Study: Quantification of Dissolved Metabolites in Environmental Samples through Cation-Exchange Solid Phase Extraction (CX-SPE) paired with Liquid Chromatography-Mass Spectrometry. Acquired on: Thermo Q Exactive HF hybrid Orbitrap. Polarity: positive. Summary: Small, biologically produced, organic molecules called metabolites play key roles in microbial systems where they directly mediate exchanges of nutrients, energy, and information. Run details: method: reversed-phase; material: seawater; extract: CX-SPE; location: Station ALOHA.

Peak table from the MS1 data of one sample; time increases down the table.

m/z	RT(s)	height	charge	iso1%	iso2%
252.087	55	1.1e5	-	-	-
150.055	55	1.1e5	-	-	-
240.134	55	1.1e5	-	-	-
338.181	55	1.1e5	-	-	-
341.135	55	1.0e5	-	-	-
213.925	55	1.0e5	-	-	-
325.140	55	8.9e4	-	-	-
219.043	55	5.1e5	-	-	-
340.028	55	4.7e5	-	-	-
133.541	55	4.1e5	-	-	-
243.044	55	4.1e5	-	-	-
238.107	55	4.1e5	-	-	-
142.086	55	3.9e5	-	-	-
229.155	55	3.7e5	-	-	-
397.025	55	3.5e5	-	-	-
99.018	55	3.5e5	-	-	-
139.538	55	3.4e5	-	-	-
271.129	55	3.0e5	-	-	-
211.071	55	2.9e5	-	-	-
238.074	55	2.9e5	-	-	-
216.123	55	2.9e5	-	-	-
478.050	55	2.8e5	-	-	-
228.123	55	2.6e5	-	-	-
362.016	55	2.5e5	-	-	-
263.160	55	2.3e5	-	-	-
268.118	55	2.3e5	-	-	-
270.134	55	2.2e5	-	-	-
240.123	55	2.1e5	-	-	-
197.092	55	2.1e5	-	-	-
208.061	55	2.1e5	-	-	-
253.118	55	2.1e5	-	-	-
267.098	55	2.0e5	-	-	-
368.023	55	1.9e5	-	-	-
180.984	55	1.9e5	-	-	-
282.134	55	1.9e5	-	-	-
131.082	55	1.9e5	-	-	-
239.103	55	1.8e5	-	-	-
197.056	55	1.8e5	-	-	-
255.098	55	1.7e5	-	-	-
298.140	55	1.7e5	-	-	-
